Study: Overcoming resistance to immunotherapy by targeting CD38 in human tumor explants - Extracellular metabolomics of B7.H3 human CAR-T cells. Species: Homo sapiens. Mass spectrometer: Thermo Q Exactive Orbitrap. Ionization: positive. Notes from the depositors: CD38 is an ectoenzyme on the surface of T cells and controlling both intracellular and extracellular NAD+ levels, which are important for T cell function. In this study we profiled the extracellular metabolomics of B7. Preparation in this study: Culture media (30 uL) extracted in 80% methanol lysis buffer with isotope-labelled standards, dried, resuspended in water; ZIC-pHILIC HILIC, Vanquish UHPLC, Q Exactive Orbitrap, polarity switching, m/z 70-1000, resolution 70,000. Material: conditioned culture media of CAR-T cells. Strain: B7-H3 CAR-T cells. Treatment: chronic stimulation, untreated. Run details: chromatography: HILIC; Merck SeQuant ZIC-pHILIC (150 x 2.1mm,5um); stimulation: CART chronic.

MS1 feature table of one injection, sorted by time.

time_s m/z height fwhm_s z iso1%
521 147.040 4.1e5 7 - -
522 156.029 2.9e6 16 - -
522 191.103 1.2e6 13 - -
522 299.135 9.0e5 15 - -
522 333.099 7.0e5 11 - -
522 315.088 6.3e5 10 - -
522 248.113 5.8e5 10 - -
522 192.051 5.8e5 17 - -
522 273.108 4.2e5 16 - -
523 351.158 2.1e6 10 1 14
523 236.077 4.1e5 17 - -
524 242.284 6.9e5 18 - -
524 142.086 5.1e5 16 - -
524 238.092 5.1e5 18 - -
524 186.149 4.4e5 14 - -
524 344.041 3.9e5 10 - -
525 178.086 1.8e6 32 - -
525 200.165 1.3e6 15 - -
525 192.102 8.2e5 14 - -
525 143.034 5.0e5 10 - -
525 124.039 4.6e5 20 - -
526 219.134 2.3e6 11 1 12
526 144.102 2.2e6 14 - -
526 74.060 2.2e6 5 - -
526 707.076 2.0e6 18 - -
526 97.029 5.8e5 14 - -
526 397.045 4.2e5 9 - -
528 120.081 1.9e6 30 - -
528 283.050 1.5e6 18 - -
528 287.044 1.2e6 22 - -
528 658.066 8.8e5 18 - -
528 232.101 3.8e5 10 - -
529 318.130 2.5e6 11 1 18
529 605.064 1.4e6 14 - -
529 202.069 1.2e6 8 - -
529 552.061 1.1e6 17 - -
529 304.046 1.0e6 8 - -
529 389.057 7.9e5 17 - -
529 189.985 7.5e5 7 - -
529 718.058 7.4e5 6 - -
529 204.056 6.0e5 7 - -
529 140.046 5.3e5 6 - -
530 310.113 3.6e6 10 - -
530 336.053 2.8e6 18 - -
530 282.064 2.3e6 11 - -
530 177.044 2.2e6 17 - -
530 291.160 2.2e6 15 - -
530 137.046 1.9e6 19 - -
530 495.063 1.6e6 17 - -
530 721.055 1.5e6 17 - -
530 292.103 1.4e6 15 - -
530 395.047 1.1e6 17 - -
530 79.229 7.2e5 17 - -
531 166.086 2.9e6 34 - -
531 150.058 2.5e6 26 - -
531 285.047 2.3e6 19 - -
531 391.053 2.1e6 18 - -
531 132.035 1.6e6 15 - -
531 293.160 1.3e6 14 - -
531 554.057 1.1e6 15 - -
531 660.064 1.0e6 17 - -
531 216.098 8.8e5 16 - -
531 662.061 8.5e5 7 - -
531 488.178 8.0e5 8 - -
531 603.066 8.0e5 15 - -
531 367.066 7.4e5 17 - -
531 656.068 7.3e5 6 - -
531 553.060 7.1e5 10 - -
531 79.228 6.3e5 15 - -
531 609.057 6.2e5 14 - -
531 79.007 5.2e5 17 - -
532 112.087 2.4e6 24 - -
532 111.068 2.2e6 13 - -
532 332.095 2.2e6 10 - -
532 187.069 2.0e6 9 - -
532 78.067 1.5e6 8 - -
532 194.081 1.2e6 13 - -
532 139.050 1.1e6 17 - -
532 107.066 1.0e6 10 - -
532 220.118 9.4e5 16 - -
532 179.062 9.3e5 7 - -
532 550.064 7.9e5 11 - -
533 164.085 3.5e6 14 - -
533 503.052 2.7e6 17 - -
533 258.092 2.1e6 9 - -
533 179.041 1.9e6 18 - -
533 712.068 1.8e6 17 - -
533 132.106 1.7e6 15 - -
533 607.061 1.6e6 11 - -
533 82.053 1.4e6 11 - -
533 450.048 1.3e6 19 - -
533 200.041 1.1e6 6 - -
533 257.999 1.0e6 11 - -
533 261.118 8.0e5 8 - -
533 79.451 7.6e5 13 - -
533 113.035 5.6e5 15 - -
533 551.062 5.4e5 10 - -
533 307.111 5.1e5 14 - -
533 79.673 4.1e5 13 - -
534 104.079 2.0e6 13 - -
534 442.060 2.0e6 18 - -
534 393.051 1.9e6 18 - -
534 342.044 1.8e6 19 - -
534 138.066 1.2e6 15 - -
534 110.075 1.2e6 11 - -
534 104.095 8.0e5 8 - -
534 104.118 7.7e5 14 - -
534 146.044 7.1e5 8 - -
534 234.097 7.0e5 9 - -
534 198.088 6.5e5 22 - -
534 194.033 6.0e5 7 - -
534 98.984 5.4e5 10 - -
534 91.736 5.0e5 17 - -
534 664.058 4.9e5 16 - -
534 70.065 4.8e5 22 - -
536 140.082 2.7e6 9 - -
536 125.000 2.3e6 9 - -
536 104.112 2.3e6 11 - -
536 445.163 1.9e6 11 - -
536 93.045 1.6e6 13 - -
536 115.050 1.0e6 14 - -
536 284.106 8.2e5 11 - -
536 215.066 8.0e5 8 - -
536 72.056 7.4e5 13 - -
537 233.077 3.2e6 11 - -
537 259.107 2.1e6 10 - -
537 389.180 1.6e6 9 - -
537 163.098 1.3e6 9 - -
537 179.037 1.2e6 14 - -
537 184.097 1.1e6 24 - -
537 255.059 1.0e6 8 - -
537 266.109 1.0e6 16 - -
537 215.103 6.2e5 27 - -
537 149.023 5.9e5 18 - -
538 133.063 3.4e6 11 - -
538 336.088 2.7e6 11 - -
538 202.108 2.6e6 15 - -
538 280.092 2.1e6 9 - -
538 156.087 2.0e6 13 - -
538 263.146 1.3e6 9 - -
538 156.026 1.1e6 11 - -
538 130.086 8.1e5 18 - -
538 143.082 8.0e5 14 - -
538 117.076 6.2e5 15 - -
539 196.064 2.6e6 16 - -
539 320.115 2.3e6 10 - -
539 132.084 1.0e6 15 - -
539 362.084 9.6e5 11 - -
539 111.044 6.9e5 17 - -
539 214.119 6.7e5 8 - -
540 87.064 1.9e6 14 - -
540 488.179 7.4e5 8 - -
540 582.273 7.1e5 15 - -
540 803.845 6.5e5 10 - -
540 81.034 4.1e5 13 - -
541 196.097 2.6e6 14 - -
541 230.096 1.1e6 17 - -
541 192.102 5.3e5 9 - -
541 100.076 3.9e5 18 - -
541 91.052 3.5e5 7 - -
542 500.179 2.5e6 10 - -
542 150.058 1.2e6 5 - -
542 318.079 9.6e5 9 - -
542 371.134 8.3e5 10 - -
542 188.092 6.7e5 17 - -
542 225.087 6.5e5 10 - -
542 232.118 6.1e5 8 - -
542 499.182 5.9e5 7 - -
542 202.098 4.6e5 8 - -
544 168.113 1.7e6 15 - -
544 211.119 1.4e6 24 - -
544 212.103 1.1e6 15 - -
544 172.097 8.4e5 15 - -
544 201.087 6.4e5 15 - -
544 304.046 6.0e5 10 - -
544 202.082 5.3e5 11 - -
544 393.060 4.6e5 7 - -
544 951.044 4.1e5 10 - -
544 274.104 3.8e5 9 - -
544 405.190 3.7e5 7 - -
545 273.108 3.5e6 10 - -
545 377.086 2.6e6 9 - -
545 372.131 2.3e6 11 - -
545 296.098 2.1e6 14 - -
545 148.043 1.7e6 10 - -
545 458.168 1.4e6 9 - -
545 188.067 8.6e5 8 - -
545 376.090 6.6e5 9 - -
545 293.098 5.5e5 8 - -
545 142.050 5.4e5 10 - -
545 335.034 4.9e5 6 - -
545 904.577 4.8e5 10 - -
545 194.093 4.3e5 10 - -
545 241.130 3.9e5 6 - -
545 367.038 3.8e5 8 - -
545 142.086 3.6e5 9 - -
546 195.106 3.3e6 13 1 12
546 758.218 1.6e6 9 - -
546 174.076 1.6e6 15 - -
546 237.108 1.5e6 14 - -
546 163.060 1.4e6 31 - -
546 555.223 4.9e5 13 - -
546 345.056 4.6e5 10 - -
546 233.150 4.5e5 9 - -
546 199.101 4.4e5 13 - -
546 263.074 4.3e5 8 - -
546 143.019 3.7e5 9 - -
546 293.134 3.6e5 11 - -
547 313.052 3.4e6 8 1 9
547 275.087 2.0e6 13 1 13
547 244.079 1.8e6 8 - -
547 127.039 1.5e6 16 - -
547 197.092 1.4e6 26 - -
547 166.071 9.7e5 7 - -
547 235.079 9.1e5 8 - -
547 335.013 7.3e5 9 - -
547 382.151 6.9e5 11 - -
547 133.105 5.8e5 16 - -
547 181.090 5.7e5 16 - -
547 221.063 5.4e5 8 - -
547 234.097 4.9e5 10 - -
547 409.112 4.8e5 13 - -
547 346.124 4.5e5 8 - -
547 222.097 4.4e5 11 - -
547 184.046 4.4e5 10 - -
547 119.045 4.2e5 8 - -
547 239.017 4.2e5 5 - -
547 218.114 4.2e5 9 - -
547 247.129 4.0e5 7 - -
547 250.092 3.9e5 10 - -
548 284.080 3.2e6 8 - -
548 234.077 2.7e6 9 - -
548 759.215 2.5e6 10 1 34
548 145.050 1.9e6 14 - -
548 579.152 1.8e6 11 1 22
548 85.028 1.6e6 19 - -
548 406.080 1.5e6 13 - -
548 495.076 1.3e6 9 - -
548 155.045 1.2e6 8 - -
548 950.821 1.1e6 6 - -
548 165.051 1.1e6 10 - -
548 173.056 9.9e5 7 - -
548 150.058 9.5e5 10 - -
548 368.136 8.4e5 15 - -
548 144.077 7.9e5 11 - -
548 208.082 7.8e5 9 - -
548 301.074 7.5e5 9 - -
548 323.000 7.5e5 8 - -
548 494.080 7.4e5 8 - -
548 383.116 7.0e5 10 - -
548 170.081 7.0e5 41 - -
548 97.029 6.9e5 16 - -
548 571.165 6.4e5 8 - -
548 220.108 6.4e5 13 - -
548 675.138 6.3e5 9 - -
548 389.167 6.2e5 9 - -
548 482.135 6.0e5 7 - -
548 189.087 6.0e5 11 - -
548 281.030 5.9e5 8 - -
548 469.080 5.9e5 10 - -
548 261.108 5.7e5 8 - -
548 219.027 5.2e5 6 - -
548 250.051 5.2e5 10 - -
548 419.080 4.8e5 10 - -
548 258.061 4.5e5 6 - -
548 109.028 4.3e5 13 - -
548 166.053 4.1e5 10 - -
548 566.209 4.0e5 6 - -
548 315.088 3.9e5 9 - -
548 228.098 3.8e5 11 - -
548 273.119 3.8e5 14 - -
548 118.065 3.5e5 9 - -
549 302.071 2.6e6 11 - -
549 323.095 1.9e6 9 - -
549 306.030 1.3e6 8 - -
549 166.098 1.2e6 29 - -
549 242.284 7.3e5 30 - -
549 487.090 7.0e5 8 - -
549 283.042 6.0e5 7 - -
549 198.076 5.2e5 10 - -
549 418.193 5.0e5 10 - -
549 449.061 5.0e5 8 - -
549 333.099 4.8e5 11 - -
549 345.077 4.8e5 8 - -
549 170.058 4.6e5 6 - -
549 404.157 4.5e5 10 - -
549 172.061 3.8e5 8 - -
549 192.087 3.4e5 8 - -
549 281.134 3.4e5 7 - -
550 302.135 1.5e6 16 - -
550 228.196 4.5e5 11 - -
552 515.190 1.5e6 6 - -
552 300.645 7.9e5 7 - -
552 578.155 7.6e5 13 - -
552 220.075 4.3e5 9 - -
552 216.098 3.7e5 10 - -
553 160.108 9.2e5 10 - -
553 286.151 8.8e5 13 - -
553 367.150 5.7e5 13 - -
554 130.043 2.1e6 10 - -
554 356.111 7.4e5 7 - -
554 189.124 6.9e5 10 - -
554 158.154 4.8e5 15 - -
554 297.130 3.7e5 7 - -
554 186.088 3.4e5 10 - -
555 152.032 3.5e6 13 - -
555 357.108 3.3e6 8 - -
555 130.010 2.8e6 8 - -
555 95.060 2.5e6 34 - -
555 315.115 1.1e6 9 - -
555 128.082 4.9e5 10 - -
555 904.451 4.2e5 13 - -
556 147.057 1.5e6 15 - -
556 147.123 1.5e6 9 - -
557 191.041 2.4e6 10 - -
557 80.050 7.3e5 13 - -
557 331.111 6.4e5 11 - -
557 337.097 6.0e5 7 - -
557 481.195 3.5e5 6 - -
558 293.145 1.4e6 13 - -
558 112.039 1.4e6 14 - -
558 157.097 1.3e6 13 - -
558 173.092 1.2e6 11 - -
558 139.087 9.0e5 31 - -
558 315.128 8.8e5 14 - -
558 461.184 5.9e5 9 - -
560 85.052 6.7e5 10 - -
561 147.124 3.3e6 10 - -
561 130.058 3.3e6 7 - -
561 130.090 2.8e6 10 - -
561 317.095 1.5e6 14 - -
561 112.076 7.3e5 17 - -
561 210.072 6.7e5 13 - -
561 82.065 4.9e5 14 - -
561 107.060 4.8e5 16 - -
561 182.081 4.4e5 35 - -
561 75.031 4.4e5 15 - -
561 103.087 4.2e5 14 - -
562 132.057 1.3e6 15 - -
562 277.103 1.2e6 18 - -
562 102.074 8.4e5 16 - -
562 951.044 6.9e5 8 - -
562 193.097 6.8e5 13 - -
562 728.854 5.6e5 11 - -
562 169.097 4.4e5 21 - -
563 131.056 1.7e6 15 - -
563 259.093 1.1e6 16 - -
563 358.164 9.7e5 15 - -
563 803.953 7.9e5 7 - -
563 186.076 7.5e5 34 - -
563 202.082 5.0e5 10 - -
563 198.097 4.4e5 9 - -
563 103.058 3.9e5 10 - -
564 295.114 3.0e6 14 1 9
564 269.062 1.3e6 13 - -
564 232.081 8.2e5 23 - -
564 152.071 6.5e5 8 - -
564 127.087 5.9e5 10 - -
564 229.130 5.4e5 10 - -
564 804.068 4.1e5 7 - -
564 225.054 3.9e5 16 - -
565 140.071 1.9e6 21 - -
565 290.085 1.4e6 13 - -
565 110.060 1.3e6 43 - -
565 133.055 1.0e6 5 - -
565 112.112 4.9e5 31 - -
565 194.129 3.7e5 6 - -
565 140.082 3.5e5 13 - -
566 133.068 1.0e6 7 - -
566 70.029 4.1e5 13 - -
568 365.105 2.9e6 17 1 17
568 147.125 9.4e5 9 - -
568 130.091 7.9e5 9 - -
568 261.144 7.0e5 9 - -
568 729.355 3.3e5 9 - -
569 454.111 3.4e6 13 1 23
569 88.039 3.2e6 9 - -
569 74.024 2.1e6 9 - -
569 134.058 1.5e6 10 - -
569 100.087 1.2e6 26 - -
569 360.150 1.2e6 21 - -
569 157.061 1.0e6 11 - -
569 445.093 8.5e5 11 - -
569 153.066 7.7e5 46 - -
569 298.040 6.9e5 8 - -
569 912.931 6.4e5 8 - -
569 342.140 5.6e5 15 - -
569 912.665 5.1e5 6 - -
569 72.081 4.6e5 20 - -
569 219.996 4.5e5 11 - -
569 109.076 3.7e5 40 - -
569 137.046 3.6e5 22 - -
570 176.103 7.4e5 10 - -
570 287.084 4.7e5 10 - -
570 309.065 3.9e5 6 - -
570 100.076 3.5e5 45 - -
571 177.025 1.6e6 15 - -
571 171.017 5.5e5 11 - -
571 133.101 3.6e5 6 - -
572 219.134 1.1e6 9 - -
